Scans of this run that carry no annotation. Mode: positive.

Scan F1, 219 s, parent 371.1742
ProductMz	RA
105.039	23
107.056	19
119.057	28
121.073	13
131.059	16
133.074	20
143.059	13
145.075	25
146.009	50
147.091	14
149.069	18
157.077	17
159.092	21
163.051	13
171.095	13
175.092	15
177.069	13
188.025	20
189.069	13
193.028	36
202.040	17
214.078	23
229.102	20
233.097	20
275.112	14
283.115	33
285.132	12
299.148	56
327.142	16
353.164	32
354.167	16
355.179	65
356.177	13
369.159	56
369.196	62
371.174	1000

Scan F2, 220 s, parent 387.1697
ProductMz	RA
131.058	33
135.055	30
145.075	36
161.073	28
186.043	35
187.051	71
188.023	1000
189.029	83
197.073	77
199.053	135
199.092	30
203.123	283
204.127	44
211.089	32
213.070	47
227.050	58
227.086	668
228.090	50
241.066	37
245.098	73
255.083	264
256.088	49
269.099	57
270.107	91
297.132	89
313.128	50
315.143	32
325.130	452
326.134	84
343.180	86
353.164	36
355.180	59
369.158	134
371.172	27
385.191	185
387.170	185

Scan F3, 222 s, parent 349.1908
ProductMz	RA
91.022	438
93.038	553
105.039	884
107.056	629
117.041	514
119.057	1000
121.073	483
131.059	859
133.074	956
135.054	697
143.060	664
145.039	538
145.076	890
147.055	600
147.092	665
149.070	620
155.061	378
157.077	869
159.056	939
159.093	659
161.073	507
169.078	704
171.094	779
173.074	591
175.053	479
175.089	487
181.079	401
183.095	787
185.112	445
187.090	427
195.097	444
197.112	517
209.113	525
211.128	606
251.163	373
297.172	401

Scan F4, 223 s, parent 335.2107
ProductMz	RA
93.038	661
95.054	372
105.040	745
107.055	848
109.035	720
119.057	885
121.037	438
121.072	731
123.053	406
131.059	661
133.074	908
135.055	670
143.059	556
145.076	966
147.055	499
147.092	546
149.071	614
157.077	813
159.056	419
159.092	1000
161.073	592
161.108	380
163.052	700
163.088	418
165.067	448
169.079	418
171.094	781
173.074	471
173.110	476
175.090	721
177.070	359
183.095	396
189.107	419
195.096	336
199.092	405
211.129	329

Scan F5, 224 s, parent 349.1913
ProductMz	RA
91.022	431
93.038	710
105.040	1000
107.056	568
109.035	392
117.041	478
119.057	897
121.073	426
129.043	413
131.059	888
133.075	912
135.054	610
143.060	676
145.076	853
147.055	635
147.092	591
149.071	624
157.077	861
159.057	658
159.093	744
161.073	498
163.051	513
169.078	617
171.094	789
173.074	600
175.053	457
175.091	483
177.069	478
181.079	419
183.096	543
185.111	466
187.091	421
195.096	518
197.112	447
209.113	447
211.130	426

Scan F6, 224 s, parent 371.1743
ProductMz	RA
105.039	40
107.056	39
133.074	50
135.055	33
145.076	57
155.063	33
159.093	46
161.071	30
163.052	85
171.094	32
175.052	30
175.088	39
177.069	48
187.052	42
188.023	143
199.090	37
213.068	39
227.087	33
299.147	33
301.130	31
311.151	78
313.131	44
315.183	43
325.129	1000
326.134	134
327.144	86
339.146	185
340.150	51
345.164	36
353.134	46
353.162	92
354.169	31
355.178	126
369.159	79
369.195	79
371.174	263

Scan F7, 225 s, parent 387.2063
ProductMz	RA
105.039	22
107.055	23
119.057	20
121.072	20
124.993	328
125.996	21
149.106	24
163.051	26
166.135	33
177.068	25
188.023	42
208.151	71
227.086	20
285.169	1000
286.172	168
327.183	32
355.180	32
358.191	32
385.190	21
387.206	927

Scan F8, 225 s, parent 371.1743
ProductMz	RA
188.024	102
203.123	29
227.087	32
311.149	81
313.129	25
325.130	1000
326.133	149
327.136	22
339.147	241
340.151	38
353.162	25
371.175	39

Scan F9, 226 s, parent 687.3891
ProductMz	RA
163.051	26
177.069	41
188.022	49
227.087	27
311.150	70
315.181	34
325.130	450
326.135	72
337.168	45
338.174	30
339.148	151
339.181	172
340.149	35
340.187	62
341.162	373
341.197	436
342.166	94
342.201	82
343.177	169
343.214	502
344.217	50
353.162	153
354.169	35
355.179	1000
356.182	230
357.194	232
358.196	49
359.173	31
359.210	99
369.190	46
371.174	629
372.178	117
373.187	52
387.205	42
405.153	44
685.372	109

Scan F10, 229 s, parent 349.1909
ProductMz	RA
91.022	438
93.038	500
105.040	927
107.055	606
109.035	484
119.057	911
121.036	376
121.073	535
127.048	481
131.059	696
133.074	916
135.055	726
142.051	383
143.060	585
145.076	1000
147.055	594
147.091	543
149.071	649
155.061	388
157.077	631
159.056	496
159.093	544
161.072	889
163.052	766
165.068	418
169.079	475
171.095	483
173.073	616
173.110	456
175.053	446
175.090	677
177.069	790
183.095	538
187.089	370
189.070	904
199.091	376

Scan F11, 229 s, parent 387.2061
ProductMz	RA
124.993	307
285.169	966
286.172	122
327.182	27
355.180	22
385.191	104
387.206	1000

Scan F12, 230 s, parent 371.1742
ProductMz	RA
188.024	109
203.124	28
227.086	38
255.083	25
311.150	94
313.130	28
325.130	1000
326.134	146
327.134	30
339.146	239
340.151	32
353.162	51
355.178	40
369.194	22
371.174	134

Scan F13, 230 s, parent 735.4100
ProductMz	RA
124.993	25
188.023	28
285.169	143
286.173	23
311.151	62
325.130	287
326.133	57
339.146	38
353.162	146
354.168	46
355.178	53
357.195	23
369.158	23
371.174	719
372.178	165
373.189	106
374.193	20
385.191	237
386.194	63
387.206	1000
388.210	236
389.187	54
389.212	53

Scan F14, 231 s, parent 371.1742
ProductMz	RA
188.024	101
203.124	21
227.086	33
311.150	101
313.129	20
325.130	1000
326.133	139
327.137	23
339.146	187
340.151	30
353.162	63
371.174	34

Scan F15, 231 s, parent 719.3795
ProductMz	RA
188.023	43
227.087	25
311.150	106
312.154	23
325.130	519
326.134	102
339.147	57
353.163	250
354.167	78
371.175	1000
372.178	278
373.184	53

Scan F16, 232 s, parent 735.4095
ProductMz	RA
177.069	30
188.023	57
227.087	25
285.169	57
311.150	103
312.153	23
325.130	529
326.134	102
327.129	31
339.146	56
341.104	38
350.155	21
353.163	267
354.167	81
355.177	38
359.159	27
369.130	28
371.174	1000
372.178	241
373.184	45
385.190	112
386.194	23
387.150	190
387.206	628
388.154	39
388.210	158
389.184	122
390.190	28
390.218	23
405.151	56

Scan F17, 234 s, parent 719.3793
ProductMz	RA
188.023	53
227.087	29
311.150	124
312.154	24
325.130	615
326.134	119
339.147	65
353.163	265
354.168	80
355.176	31
371.174	1000
372.178	237
373.188	117
374.192	21
375.242	53

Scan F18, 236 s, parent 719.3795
ProductMz	RA
163.052	32
188.023	32
297.172	29
311.150	75
325.130	408
326.134	92
339.146	55
341.197	24
343.177	48
343.214	135
344.218	31
345.229	25
353.162	226
354.168	76
355.179	584
356.182	115
357.193	113
369.158	51
371.174	1000
372.178	219
373.189	249
374.194	43
375.209	30
375.242	121
385.190	80
386.222	26
387.174	90
387.206	356
388.208	91
389.157	80
389.181	71
390.188	25
397.191	22
401.185	31
403.201	22
407.166	30

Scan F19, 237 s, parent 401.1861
ProductMz	RA
105.040	24
119.057	33
131.059	25
187.016	22
188.023	54
203.124	29
227.088	42
311.152	171
312.154	29
325.130	1000
326.133	157
327.138	28
339.145	250
340.148	41
341.198	24
353.164	57
355.178	24
369.157	35
371.173	146
372.179	22
385.191	26
399.207	120
401.188	190

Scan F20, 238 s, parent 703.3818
ProductMz	RA
163.051	43
177.070	33
188.024	35
299.148	27
311.151	45
315.145	28
325.130	240
326.134	38
327.182	46
339.150	41
339.181	131
340.187	37
341.162	30
341.198	136
343.182	32
343.214	113
353.163	222
354.167	68
355.178	1000
356.181	231
357.194	649
358.198	108
359.209	116
369.161	59
369.194	81
371.174	554
372.178	101
373.189	285
374.192	53
375.201	31
385.191	80
387.206	451
388.211	85
389.181	66
389.220	30
407.165	31

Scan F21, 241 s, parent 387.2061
ProductMz	RA
95.053	25
105.038	23
107.057	28
119.056	37
124.993	35
131.059	28
133.073	47
135.053	44
143.061	27
145.075	38
147.055	23
149.071	28
155.059	23
157.077	42
159.056	26
159.093	35
161.071	24
163.051	36
169.079	25
171.094	38
173.074	41
177.067	30
249.096	23
285.171	104
327.142	67
329.163	32
329.197	23
343.145	37
353.158	32
355.176	112
357.165	27
357.191	36
369.193	59
370.203	24
385.191	314
387.206	1000

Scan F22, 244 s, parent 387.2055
ProductMz	RA
105.040	11
109.035	16
119.059	11
121.036	9
121.072	12
124.993	129
125.997	11
131.059	11
133.075	11
135.056	14
143.058	11
147.055	11
149.069	11
157.077	12
159.093	12
161.070	11
161.111	9
169.077	12
175.050	15
183.096	12
231.118	11
285.169	376
286.173	48
287.152	10
287.178	10
327.146	10
327.179	20
343.144	32
343.211	17
355.178	57
357.192	23
369.194	15
371.175	10
371.207	10
385.188	69
387.206	1000

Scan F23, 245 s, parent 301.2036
ProductMz	RA
91.022	409
93.038	541
95.017	422
95.054	313
105.040	812
107.055	722
109.034	362
119.057	850
121.072	630
131.059	599
133.074	793
135.054	444
143.060	607
145.076	1000
147.055	323
147.091	570
149.071	565
157.077	822
159.093	875
161.072	463
161.109	380
163.089	581
169.078	413
171.094	666
173.110	414
175.090	811
183.095	393
185.111	457
199.129	423
201.107	323
223.130	349
225.146	331
241.142	495
265.181	325
283.193	553
301.204	438

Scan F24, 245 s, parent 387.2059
ProductMz	RA
105.040	16
107.054	15
124.993	116
135.054	8
145.035	8
145.075	15
159.091	9
161.072	9
163.051	9
173.073	9
173.110	8
175.052	8
175.089	8
183.094	9
203.047	8
285.169	374
286.172	46
327.178	13
341.159	8
343.142	15
355.178	37
357.164	10
357.195	9
385.191	27
385.225	11
387.206	1000

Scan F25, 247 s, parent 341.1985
ProductMz	RA
91.021	135
93.037	151
95.019	145
95.053	150
105.041	198
107.055	238
109.037	127
119.058	164
121.071	146
131.058	150
133.077	178
135.054	158
135.089	108
143.058	164
145.075	240
147.055	199
147.093	126
149.071	479
157.079	274
159.056	154
159.094	236
161.071	121
161.108	130
171.094	170
173.111	146
175.089	181
185.112	126
187.090	227
187.127	138
197.109	149
201.107	114
215.124	281
227.126	130
283.191	134
339.181	469
341.199	1000

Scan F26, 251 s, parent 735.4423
ProductMz	RA
311.150	256
325.165	132
339.183	169
340.189	113
341.198	119
343.214	176
353.164	135
355.178	778
356.181	159
357.160	279
357.194	1000
358.197	550
359.174	177
359.209	391
361.226	159
369.158	350
370.164	110
371.175	600
371.210	723
372.214	216
373.190	488
385.190	734
386.195	245
387.169	265
387.205	686
388.208	199
389.186	337
389.219	189
397.193	108
399.206	154
401.186	128
401.221	157
403.206	179
403.236	314
413.187	109
417.216	132

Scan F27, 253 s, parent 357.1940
ProductMz	RA
93.037	38
95.053	40
105.039	39
107.055	33
109.034	28
119.058	53
130.974	29
131.060	45
133.073	51
143.060	30
145.076	45
147.090	32
149.071	41
156.013	33
157.079	42
159.054	29
159.093	37
171.095	27
173.034	27
173.073	46
173.111	37
183.097	40
199.093	25
201.109	29
213.106	27
241.102	47
297.171	27
299.187	48
311.150	309
312.158	36
316.215	32
325.166	63
327.180	28
339.180	49
355.178	481
357.194	1000

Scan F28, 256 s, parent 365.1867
ProductMz	RA
91.022	315
93.037	468
95.054	438
105.039	711
107.056	756
109.035	565
119.057	768
121.037	657
121.073	533
123.051	371
131.059	634
133.075	989
135.054	568
137.070	421
143.060	563
145.076	1000
147.056	926
147.091	420
149.072	559
157.077	626
159.056	492
159.093	460
161.073	663
163.052	489
163.088	384
169.079	504
171.094	557
173.074	453
173.109	453
175.052	377
175.090	329
177.069	568
183.096	373
185.112	370
187.090	385
213.108	319

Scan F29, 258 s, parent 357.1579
ProductMz	RA
91.021	22
105.039	29
107.056	32
119.057	22
131.058	21
147.090	20
159.091	29
161.071	27
163.050	26
171.094	22
175.088	22
187.091	22
189.071	21
355.178	1000
357.158	487

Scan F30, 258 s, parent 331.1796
ProductMz	RA
91.022	384
93.038	440
105.039	856
107.056	530
109.035	550
119.057	873
121.073	482
131.058	804
133.074	695
135.054	579
143.060	627
145.076	1000
147.055	660
147.091	588
149.071	765
157.077	710
159.056	451
159.093	817
161.073	602
163.088	367
169.078	512
171.094	699
173.074	423
173.110	477
175.090	660
177.069	535
183.096	531
185.111	504
187.091	873
195.096	377
197.112	373
205.103	354
211.129	420
213.108	413
229.141	364
239.126	371

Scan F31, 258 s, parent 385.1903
ProductMz	RA
93.037	62
107.056	79
109.074	63
117.042	71
119.060	81
121.073	110
131.058	91
133.074	102
135.054	107
137.071	59
143.058	66
145.073	76
147.055	86
147.090	86
149.072	70
157.077	112
159.056	67
159.093	71
161.074	68
163.052	93
175.089	69
177.068	101
183.096	78
197.110	94
231.119	64
285.129	82
287.108	76
299.151	92
325.163	139
325.205	68
337.161	70
343.149	66
345.155	68
383.178	72
383.210	140
385.191	1000

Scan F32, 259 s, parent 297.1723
ProductMz	RA
91.021	458
93.038	608
105.040	775
107.055	609
117.042	312
119.057	854
121.073	483
129.043	345
131.058	704
133.074	461
135.054	304
143.060	657
145.076	1000
147.091	417
155.061	342
157.076	700
159.093	644
161.073	356
163.051	418
169.078	629
171.094	682
173.111	556
175.090	394
177.069	931
181.080	398
183.096	388
185.075	333
195.097	387
197.112	520
201.106	301
209.112	563
211.129	304
239.125	372
279.162	360
281.177	387
297.171	670

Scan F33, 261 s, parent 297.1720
ProductMz	RA
91.023	373
93.037	328
105.039	974
107.056	579
119.057	1000
129.044	289
131.058	510
133.075	392
135.054	363
143.059	559
145.076	806
155.062	416
157.078	729
159.058	435
159.094	675
161.072	440
167.062	328
169.079	474
171.095	558
173.110	448
177.069	505
181.080	347
183.094	587
185.110	406
187.091	383
189.105	279
194.089	320
195.096	331
196.104	298
197.111	479
209.114	593
211.131	431
239.127	559
251.163	301
281.178	357
297.173	529

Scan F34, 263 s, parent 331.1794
ProductMz	RA
93.038	466
95.054	446
105.040	937
107.056	765
109.035	493
119.058	766
121.036	514
121.073	507
123.053	437
129.043	447
131.059	783
133.074	941
135.053	848
143.060	919
145.075	1000
147.055	908
147.091	474
149.071	839
155.061	427
157.077	739
159.057	596
159.092	859
161.072	746
163.052	402
163.088	408
169.078	677
171.095	743
173.074	707
175.090	772
177.069	584
183.097	433
185.111	568
187.091	747
191.087	392
197.113	470
213.108	495

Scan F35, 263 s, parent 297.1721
ProductMz	RA
93.037	421
105.039	836
107.055	751
119.057	770
129.042	427
131.058	578
133.074	555
135.054	369
142.052	397
143.059	804
145.076	1000
147.056	569
149.072	372
155.061	498
157.077	860
159.093	567
161.073	509
163.052	391
169.078	804
171.094	867
175.089	720
177.069	580
181.080	674
183.095	641
195.097	516
196.106	466
197.112	518
199.093	567
209.115	507
211.130	567
223.128	394
224.100	362
239.127	817
251.129	396
279.161	389
297.175	594

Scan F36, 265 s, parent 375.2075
ProductMz	RA
105.040	528
119.057	654
131.058	547
133.075	584
145.076	588
147.055	394
149.071	1000
157.077	608
159.056	340
159.092	373
161.071	519
171.093	412
173.073	447
173.110	444
175.090	525
177.069	388
181.080	372
183.096	407
195.097	405
197.111	326
199.128	344
201.109	330
209.114	325
227.125	480
231.081	353
251.164	329
283.191	702
299.148	364
300.220	368
313.167	472
316.215	369
327.182	366
355.177	881
358.228	665
373.188	845
373.222	324

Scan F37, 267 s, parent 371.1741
ProductMz	RA
105.039	106
107.056	76
119.057	112
121.075	63
131.058	75
133.075	104
135.054	101
145.076	234
149.071	99
157.077	70
161.072	87
163.049	230
171.019	120
171.094	108
173.074	157
173.110	60
175.091	62
177.069	59
185.037	102
186.044	1000
187.047	120
191.086	86
199.053	888
200.057	104
209.113	62
213.070	518
214.075	70
269.173	58
283.117	640
284.121	93
297.172	85
325.131	79
339.146	166
353.164	75
369.194	398
371.175	203

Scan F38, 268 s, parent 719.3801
ProductMz	RA
163.049	101
186.044	431
187.048	57
191.084	44
199.054	230
200.056	32
213.070	146
214.077	52
255.120	34
283.117	284
284.122	54
339.183	67
340.187	36
341.198	35
353.163	256
354.170	153
355.177	265
356.183	46
357.194	131
358.196	35
359.210	47
369.159	47
369.195	264
370.198	87
371.174	1000
372.178	219
373.188	126
385.190	309
386.194	77
387.168	41
387.203	53
389.186	56
399.207	36
401.184	35
401.221	53
719.377	49

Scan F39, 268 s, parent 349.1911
ProductMz	RA
91.022	463
93.038	493
95.018	423
95.054	366
99.012	389
105.039	744
107.055	535
109.035	566
109.071	395
119.057	964
121.073	550
131.058	682
133.074	785
135.054	864
143.060	610
145.076	1000
147.056	563
147.092	506
149.071	774
151.087	489
157.077	671
159.056	534
159.094	448
161.072	805
165.068	526
169.079	366
171.093	421
173.073	444
173.109	396
175.053	492
175.090	914
177.069	464
183.096	391
187.090	462
197.111	374
201.107	390

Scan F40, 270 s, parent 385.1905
ProductMz	RA
91.023	23
93.038	41
105.038	57
107.055	25
119.058	30
121.074	31
129.042	23
131.058	33
133.074	53
135.054	24
145.075	57
147.017	21
147.094	45
151.088	24
157.078	25
159.055	35
159.092	33
171.095	55
183.098	40
185.112	30
201.108	30
211.131	28
224.102	21
281.176	44
299.191	43
315.186	30
325.203	46
327.133	22
329.167	23
342.196	29
355.152	42
367.178	63
369.156	22
373.160	81
383.214	48
385.190	1000

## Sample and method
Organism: Sarcophyton glaucum
MS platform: maXis
This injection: extract: dichloromethane-methanol (1:1); material: soft coral tissue, dried; latitude and longitude as deposited: 7.54 N, 134.47 E; method: C18 reverse phase, ESI positive, maXis; genotype: clade D
Study: Sarcophyton coral samples from Palau
Keywords: coral
